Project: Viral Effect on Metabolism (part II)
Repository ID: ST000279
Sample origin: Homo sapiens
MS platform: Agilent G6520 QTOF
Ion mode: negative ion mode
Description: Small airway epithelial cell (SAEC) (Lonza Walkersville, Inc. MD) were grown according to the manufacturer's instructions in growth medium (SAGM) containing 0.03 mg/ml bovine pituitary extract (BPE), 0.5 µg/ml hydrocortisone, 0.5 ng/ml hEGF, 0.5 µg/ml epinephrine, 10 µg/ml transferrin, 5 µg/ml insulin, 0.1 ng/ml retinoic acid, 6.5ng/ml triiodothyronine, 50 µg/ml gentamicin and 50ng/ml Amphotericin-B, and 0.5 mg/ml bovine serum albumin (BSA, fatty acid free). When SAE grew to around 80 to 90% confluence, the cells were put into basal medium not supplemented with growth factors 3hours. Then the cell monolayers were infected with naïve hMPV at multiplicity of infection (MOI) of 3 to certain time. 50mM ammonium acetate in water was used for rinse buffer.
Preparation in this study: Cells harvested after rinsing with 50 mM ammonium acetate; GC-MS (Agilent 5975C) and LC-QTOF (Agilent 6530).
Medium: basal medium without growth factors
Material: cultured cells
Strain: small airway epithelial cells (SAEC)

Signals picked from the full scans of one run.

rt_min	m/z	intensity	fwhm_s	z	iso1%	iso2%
1.53	454.316	6.2e3	14	-	-	-
1.60	574.490	4.9e3	8	1	41	33
1.63	572.479	5.2e3	8	1	49	-
1.63	536.503	4.1e3	6	1	38	-
1.65	219.175	9.5e3	5	-	-	-
1.65	492.872	4.8e3	6	1	10	36
1.65	488.887	4.0e3	7	-	-	-
1.66	428.871	1.0e4	6	-	-	-
1.66	430.869	7.7e3	5	1	9	43
1.66	490.878	5.9e3	5	-	-	-
1.66	426.875	5.1e3	6	-	-	-
1.66	165.040	4.3e3	6	-	-	-
1.66	313.078	3.9e3	7	1	21	-
1.68	844.599	9.2e3	8	-	-	-
1.68	235.181	4.4e3	9	-	-	-
1.71	793.544	8.9e3	8	-	-	-
1.73	766.527	6.1e3	22	-	-	-
1.73	755.458	4.0e3	9	1	41	-
1.75	607.383	8.2e3	9	1	40	-
1.76	763.564	1.1e4	21	-	-	-
1.78	247.046	1.3e4	5	-	-	-
1.78	432.264	4.0e3	10	-	-	-
1.78	202.054	3.8e3	8	-	-	-
1.80	416.269	9.9e3	10	1	33	-
1.80	249.034	5.8e3	4	-	-	-
1.80	487.282	4.3e3	17	-	-	-
1.80	473.282	3.7e3	9	-	-	-
1.81	253.021	6.9e3	7	1	20	-
1.81	459.309	4.9e3	19	-	-	-
1.81	275.219	4.6e3	13	1	20	-
1.81	447.276	4.1e3	19	-	-	-
1.81	461.287	4.0e3	19	-	-	-
1.85	122.968	4.9e3	14	-	-	-
1.85	121.030	4.0e3	12	-	-	-
1.86	794.549	4.3e3	25	-	-	-
1.90	846.596	1.0e4	19	-	-	-
1.91	792.544	1.9e4	25	-	-	-
1.91	820.573	1.5e4	18	1	42	16
1.91	60.994	6.7e3	15	-	-	-
1.91	537.506	5.5e3	18	-	-	-
1.91	494.869	4.2e3	16	-	-	-
1.93	490.879	1.4e4	16	1	15	85
1.93	581.367	8.9e3	19	1	42	-
1.93	407.280	8.9e3	19	1	30	12
1.93	149.010	4.4e3	12	-	-	-
1.93	390.256	3.9e3	11	-	-	-
1.95	433.295	1.8e4	20	1	30	-
1.95	165.040	1.7e4	12	1	20	12
1.95	488.887	1.0e4	17	1	12	-
1.95	598.538	6.0e3	16	1	46	15
1.95	390.252	4.7e3	20	1	36	-
1.95	297.047	3.9e3	10	1	23	21
1.95	449.339	3.7e3	10	-	-	-
1.96	239.060	1.8e4	12	1	22	14
1.96	313.078	1.6e4	10	1	29	19
1.96	223.028	1.3e4	12	-	-	-
1.96	281.248	9.8e3	22	-	-	-
1.96	280.931	6.5e3	17	-	-	-
1.96	320.901	4.9e3	18	-	-	-
1.96	847.598	4.8e3	18	-	-	-
1.98	818.578	3.1e4	17	1	46	-
1.98	790.553	2.6e4	16	1	44	-
1.98	844.603	1.5e4	17	1	51	-
1.98	761.577	1.3e4	12	-	-	-
1.98	764.539	1.0e4	19	1	54	-
1.98	776.576	9.4e3	16	1	57	87
1.98	788.543	8.7e3	16	1	46	-
1.98	762.549	8.6e3	14	-	-	-
1.98	572.479	6.7e3	18	-	-	-
1.98	423.109	4.2e3	19	-	-	-
1.98	842.589	4.1e3	17	-	-	-
1.98	736.523	4.0e3	24	1	56	-
2.00	816.573	2.0e4	16	1	51	-
2.00	59.014	1.6e4	23	-	-	-
2.00	538.518	1.0e4	17	1	37	8
2.00	432.866	9.8e3	18	-	-	-
2.00	804.601	7.6e3	15	1	51	69
2.00	316.906	7.1e3	17	-	-	-
2.00	574.489	5.9e3	19	1	41	32
2.00	698.551	5.0e3	16	-	-	-
2.01	426.875	1.5e4	17	-	-	-
2.01	536.503	1.4e4	17	-	-	-
2.01	596.524	7.3e3	17	1	47	-
2.01	364.094	5.3e3	19	-	-	-
2.01	385.071	4.7e3	20	1	19	-
2.01	486.897	3.8e3	16	-	-	-
2.03	428.872	2.8e4	18	1	12	83
2.03	336.326	8.5e3	17	1	29	-
2.03	282.927	6.7e3	17	-	-	-
2.05	318.903	9.2e3	19	-	-	-
2.06	341.108	3.7e5	27	1	14	3
2.06	683.223	4.6e4	16	1	30	9
2.06	363.089	3.5e4	19	-	-	-
2.06	401.128	2.3e4	20	-	-	-
2.06	315.289	7.1e3	19	-	-	-
2.06	646.612	4.9e3	19	-	-	-
2.08	253.217	7.2e3	33	-	-	-
2.08	504.887	4.3e3	17	-	-	-
2.10	705.205	1.6e4	16	1	30	-
2.10	343.164	7.6e3	18	1	25	17
2.11	205.159	1.1e4	18	1	17	-
2.11	367.105	5.0e3	20	-	-	-
2.13	219.175	7.0e4	15	1	17	-
2.13	399.069	4.4e3	21	-	-	-
2.13	721.179	3.9e3	16	1	38	-
2.15	473.218	7.2e3	19	1	35	-
2.15	402.132	3.9e3	19	-	-	-
2.16	445.186	1.8e4	20	1	30	8
2.26	377.084	4.4e4	21	1	15	38
2.26	806.592	5.7e3	6	-	-	-
2.28	215.033	1.9e4	11	1	9	-
2.30	120.038	8.0e3	24	-	-	-
2.33	217.030	6.9e3	11	-	-	-
2.35	172.957	1.4e4	11	-	-	-
2.35	154.947	9.6e3	11	-	-	-
2.35	237.091	5.7e3	10	-	-	-
2.36	955.972	1.0e4	14	1	21	35
2.36	125.008	9.0e3	11	-	-	-
2.36	241.216	4.2e3	19	1	19	-
2.36	116.928	4.0e3	9	-	-	-
2.38	119.036	1.1e5	26	-	-	-
2.38	966.997	8.5e4	15	1	19	4
2.38	982.992	7.5e4	14	1	20	4
2.38	966.001	4.3e4	15	-	-	-
2.38	940.001	1.6e4	11	1	20	4
2.38	996.011	1.5e4	19	-	-	-
2.40	820.572	5.0e4	4	1	47	17
2.40	792.542	4.9e4	3	1	45	34
2.40	806.591	1.6e4	6	1	45	-
2.40	847.595	1.4e4	3	1	66	26
2.40	671.465	6.4e3	4	-	-	-
2.40	697.481	4.5e3	4	-	-	-
2.40	730.540	4.0e3	3	1	46	-
2.41	790.553	4.3e4	5	1	46	-
2.41	816.573	3.4e4	5	1	48	-
2.41	844.602	2.6e4	5	-	-	-
2.41	764.544	2.2e4	8	-	-	-
2.41	776.570	1.9e4	5	1	53	-
2.41	482.326	1.5e4	5	1	33	-
2.41	788.544	1.3e4	5	1	44	-
2.41	235.181	1.2e4	5	-	-	-
2.41	765.559	1.1e4	7	-	-	-
2.41	842.590	6.1e3	5	1	57	-
2.41	616.469	5.6e3	15	1	43	-
2.41	736.523	5.0e3	5	-	-	-
2.41	758.570	4.8e3	5	-	-	-
2.41	737.533	4.1e3	14	-	-	-
2.41	814.561	4.0e3	6	1	61	-
2.43	761.578	4.2e4	4	-	-	-
2.43	264.160	2.9e4	5	-	-	-
2.43	750.542	2.8e4	9	1	43	-
2.43	752.557	2.6e4	8	1	48	26
2.43	233.154	2.3e4	4	1	19	-
2.43	768.552	1.2e4	9	1	48	-
2.43	759.568	7.0e3	5	-	-	-
2.43	871.685	5.3e3	3	-	-	-
2.43	774.547	5.1e3	7	1	65	-
2.43	770.565	4.6e3	10	1	38	-
2.44	748.528	1.5e4	10	1	51	-
2.46	253.074	3.7e3	77	-	-	-
2.48	134.047	6.4e3	10	-	-	-
2.51	742.538	4.8e4	12	1	46	-
2.51	724.527	3.6e4	10	1	43	-
2.51	726.542	2.8e4	14	1	44	-
2.51	722.512	2.1e4	9	1	43	-
2.51	740.522	1.6e4	9	1	48	-
2.51	728.556	1.1e4	18	1	40	-
2.51	696.496	9.3e3	8	1	46	-
2.51	712.492	5.6e3	9	1	41	-
2.51	738.511	4.7e3	15	-	-	-
2.53	700.527	6.9e4	13	1	43	12
2.53	714.507	4.2e4	10	1	44	-
2.53	716.521	2.9e4	11	1	41	10
2.53	698.511	2.9e4	10	1	43	-
2.54	672.496	2.7e4	11	1	42	15
2.56	688.491	1.3e4	10	1	43	15
2.56	686.477	9.0e3	10	1	48	-
2.63	399.068	3.7e3	14	1	18	-
2.66	1042.644	8.0e3	15	1	57	21
2.69	388.154	8.9e3	7	1	23	-
2.69	399.072	3.8e3	14	-	-	-
2.71	705.206	7.5e3	61	-	-	-
2.74	823.547	1.0e4	8	1	50	-
2.74	489.275	5.9e3	12	1	34	-
2.74	819.519	4.4e3	8	1	56	-
2.74	364.093	3.9e3	68	1	35	-
2.76	825.562	8.5e3	8	1	51	-
2.76	821.533	8.0e3	8	1	48	-
2.79	799.548	6.4e4	9	1	47	-
2.79	797.532	6.0e4	9	1	47	-
2.79	795.517	2.7e4	9	1	51	-
2.79	793.502	6.0e3	10	1	56	-
2.81	773.533	2.3e5	9	1	45	19
2.83	771.517	1.2e5	9	1	45	-
2.83	769.501	2.9e4	9	1	45	-
2.83	767.486	5.8e3	8	1	53	-
2.83	1115.649	5.1e3	10	1	61	-
2.84	745.501	1.1e5	9	1	42	-
2.84	747.516	8.0e4	17	1	40	14
2.84	743.487	3.2e4	9	1	45	-
2.84	402.132	4.4e3	71	-	-	-
2.84	741.474	4.2e3	8	-	-	-
2.86	721.498	8.9e3	11	1	50	-
2.86	453.287	6.1e3	8	1	28	-
2.88	719.485	2.9e4	10	1	41	-
2.88	717.471	1.6e4	10	1	40	-
2.88	365.237	1.2e4	8	1	24	10
2.88	409.262	8.7e3	8	1	30	-
2.88	473.280	7.5e3	9	1	38	-
2.91	464.313	1.5e4	11	-	-	-
2.91	395.247	5.5e3	8	1	22	-
2.91	280.983	3.9e3	59	-	-	-
2.93	421.226	2.7e5	8	1	22	8
2.93	321.210	2.3e4	8	1	18	-
2.93	763.341	2.1e4	8	1	37	14
2.93	351.220	6.0e3	9	1	22	-
2.93	557.334	4.0e3	10	1	41	-
2.94	381.231	4.2e4	8	1	23	7
2.94	425.256	2.6e4	9	1	24	9
2.94	469.283	1.5e4	9	1	26	11
2.94	723.346	4.3e3	8	1	32	-
2.96	462.298	1.3e4	11	1	36	-
2.96	513.308	6.7e3	10	1	35	15
2.98	337.205	5.5e4	8	1	18	-
2.98	465.304	4.3e4	8	1	33	10
2.98	480.307	1.7e4	13	1	29	7
2.98	679.320	6.0e3	8	1	37	16
2.98	807.423	5.0e3	9	1	44	21
2.99	307.194	9.5e3	7	1	22	-
2.99	502.291	7.8e3	11	-	-	-
2.99	1089.634	5.7e3	12	1	60	25
3.01	436.282	3.3e4	12	1	25	10
3.01	778.399	5.4e3	11	1	39	-
3.01	323.192	4.8e3	7	1	18	-
3.01	500.277	4.7e3	14	1	34	-
3.01	367.214	4.5e3	7	-	-	-
3.01	820.408	4.3e3	13	1	46	-
3.03	478.292	2.8e4	13	-	-	-
3.03	397.226	1.9e4	10	1	22	9
3.03	441.251	8.5e3	9	1	24	9
3.03	485.277	4.1e3	11	1	31	-
3.04	293.179	9.7e4	8	1	16	6
3.04	299.131	1.4e4	8	1	18	8
3.04	635.294	1.3e4	8	1	30	12
3.04	476.277	4.1e3	13	1	39	-
3.04	695.315	4.1e3	9	1	34	-
3.06	353.200	3.6e4	9	1	19	7
3.06	452.276	6.6e3	13	1	32	-
3.08	309.174	5.6e4	8	1	18	-
3.08	479.291	1.0e4	14	-	-	-
3.08	651.289	7.5e3	8	1	35	14
3.11	450.261	1.0e4	13	1	27	-
3.11	279.163	5.9e3	9	1	17	-
3.13	230.987	4.4e3	51	-	-	-
3.14	339.200	5.7e3	19	1	27	-
3.16	265.147	8.4e4	9	1	15	6
3.16	607.262	1.4e4	9	1	30	12
3.16	285.100	1.3e4	390	-	-	-
3.16	393.372	5.6e3	10	1	37	-
3.18	250.144	1.6e4	8	1	18	-
3.19	367.357	6.6e3	10	1	25	-
3.21	325.184	3.1e4	10	1	23	8
3.21	303.199	1.5e4	11	1	21	-
3.23	667.299	4.8e3	10	1	33	-
3.24	248.973	1.7e4	64	-	-	-
3.26	365.341	7.4e3	10	1	26	-
3.26	233.045	3.8e3	63	-	-	-
3.28	311.168	1.6e4	11	1	20	10
3.28	529.157	5.4e3	28	-	-	-
3.29	404.104	6.7e3	31	-	-	-
3.31	366.108	7.2e3	23	-	-	-
3.34	367.105	2.8e4	21	1	16	8
3.36	399.107	7.2e3	18	1	20	-
3.36	337.309	4.0e3	11	1	28	-
3.38	275.168	1.7e4	13	-	-	-
3.39	297.152	8.5e3	12	1	23	8
3.41	886.079	1.2e4	13	1	58	81
3.43	311.294	6.0e3	12	1	22	-
3.44	909.546	4.0e3	16	-	-	-
3.48	915.594	6.8e3	14	1	53	31
3.48	913.580	5.9e3	15	1	64	-
3.49	911.562	4.0e3	15	-	-	-
3.51	887.565	2.8e5	15	1	49	-
3.51	309.279	1.0e4	10	1	24	-
3.53	134.047	2.2e5	29	1	8	-
3.53	130.087	1.6e5	45	1	8	1
3.53	885.549	9.6e4	15	1	50	-
3.54	873.579	7.6e3	18	1	57	42
3.54	307.263	6.9e3	13	1	28	-
3.54	209.078	4.9e3	8	-	-	-
3.56	883.533	1.4e4	16	1	57	-
3.56	249.019	5.8e3	8	-	-	-
3.58	305.248	7.3e3	12	-	-	-
3.58	871.567	6.1e3	16	1	47	-
3.59	283.264	1.1e6	12	1	18	2
3.59	379.250	6.6e3	14	1	28	19
3.59	463.325	6.0e3	17	1	34	12
3.59	321.211	5.1e3	14	1	23	21
3.61	845.554	1.2e4	16	1	48	-
3.61	509.348	5.2e3	12	1	38	-
3.63	859.534	1.1e5	16	1	50	-
3.63	328.230	7.7e3	14	-	-	-
3.64	861.549	1.9e5	16	1	47	-
3.64	863.563	8.4e4	17	1	41	12
3.64	857.518	1.9e4	15	1	49	-
3.64	847.566	9.3e3	17	1	50	33
3.64	198.074	7.4e3	13	-	-	-
3.68	281.248	1.3e5	14	1	20	-
3.68	269.248	9.4e3	14	1	23	-
3.71	821.552	1.1e4	15	1	47	17
3.71	166.051	6.4e3	11	1	15	-
3.73	835.533	1.8e5	15	1	43	13
3.73	833.518	1.6e5	14	1	45	-
3.73	831.502	2.0e4	15	1	49	-
3.73	279.232	1.6e4	15	1	22	-
3.73	819.537	8.0e3	15	1	46	-
3.78	793.523	8.9e3	14	1	42	-
3.79	807.502	8.7e4	14	1	43	21
3.79	351.221	5.4e3	13	1	26	-
3.81	255.233	7.8e5	13	1	17	2
3.81	435.295	5.6e3	12	-	-	-
3.81	101.024	4.2e3	39	-	-	-
3.83	215.032	3.2e4	31	1	8	33
3.83	805.486	2.3e4	14	1	45	-
3.83	310.147	1.3e4	42	-	-	-
3.83	481.317	5.9e3	14	-	-	-
3.83	71.014	4.3e3	34	-	-	-
3.83	181.069	4.2e3	40	-	-	-
3.84	179.056	8.8e4	42	1	8	-
3.84	779.471	8.2e3	15	1	46	-
3.84	535.303	7.9e3	15	1	29	-
3.86	296.135	1.4e5	28	1	14	-
3.86	367.105	3.9e4	17	1	15	9
3.86	297.243	2.2e4	16	1	21	-
3.86	399.111	1.1e4	25	-	-	-
3.86	366.108	8.6e3	18	-	-	-
3.86	210.075	4.0e3	30	-	-	-
3.86	781.482	3.7e3	15	1	40	-
3.88	253.217	5.0e4	14	1	18	-
3.88	89.025	2.1e4	35	1	5	-
3.89	161.045	8.6e3	32	-	-	-
3.89	198.075	8.1e3	76	1	12	-
3.89	251.201	4.5e3	15	-	-	-
3.89	143.035	4.5e3	29	-	-	-
3.89	511.298	3.9e3	18	1	23	-
3.91	241.217	1.3e4	15	1	22	-
3.91	529.157	8.3e3	26	-	-	-
3.93	113.024	9.0e3	93	-	-	-
3.93	533.287	5.4e3	16	-	-	-
3.94	509.287	3.9e4	17	1	28	-
3.96	982.991	8.4e4	4	1	20	3
3.96	1033.988	2.0e4	4	1	22	-
3.96	955.972	1.4e4	4	1	16	-
3.96	1176.235	1.2e4	4	1	36	-
3.96	1040.038	8.2e3	5	-	-	-
3.98	269.146	4.3e3	42	1	16	-
4.01	507.271	8.4e3	18	1	28	-
4.03	227.201	4.9e4	15	1	14	2
4.04	483.271	4.4e3	18	1	28	-
4.08	225.185	8.7e3	17	-	-	-
4.11	269.213	1.0e4	22	1	18	-
4.18	481.255	7.1e3	18	-	-	-
4.19	156.064	9.7e3	67	-	-	-
4.19	329.145	8.2e3	49	-	-	-
4.19	249.035	3.8e3	36	-	-	-
4.21	314.104	3.9e3	61	-	-	-
4.24	299.258	1.0e4	19	-	-	-
4.24	256.136	5.9e3	57	-	-	-
4.29	460.192	1.1e4	45	1	16	-
4.29	343.154	7.8e3	52	-	-	-
4.29	336.250	6.0e3	47	-	-	-
4.29	177.042	5.5e3	287	1	11	-
4.29	234.042	4.8e3	52	-	-	-
4.31	116.071	2.2e6	60	1	6	1
4.31	328.143	4.3e4	49	-	-	-
4.31	310.133	4.2e3	26	-	-	-
4.33	255.132	4.3e4	57	-	-	-
4.33	271.105	1.5e4	58	-	-	-
4.34	199.170	1.2e4	20	1	13	-
4.38	496.143	5.0e3	58	-	-	-
4.39	458.187	2.4e5	42	1	19	-
4.39	597.247	6.6e3	48	1	28	-
4.43	377.085	1.9e5	62	1	14	36
4.43	342.152	3.8e4	52	-	-	-
4.43	480.168	1.9e4	60	1	23	-
4.43	244.138	1.1e4	19	1	17	7
4.43	193.054	9.5e3	340	-	-	-
4.48	472.183	1.4e4	62	-	-	-
4.49	342.112	5.4e4	42	-	-	-
4.53	271.227	4.4e3	23	1	21	-
4.59	207.069	6.8e4	345	1	14	6
4.59	822.285	5.1e3	45	1	39	-
4.63	175.043	1.1e5	323	1	12	-
4.66	456.172	5.9e3	40	1	24	-
4.68	171.139	1.4e4	24	1	12	-
4.68	364.094	4.2e3	56	-	-	-
4.71	253.123	1.5e4	19	-	-	-
4.74	683.224	7.0e4	38	1	28	9
4.76	705.205	1.5e4	28	1	31	11
4.76	721.180	4.5e3	27	-	-	-
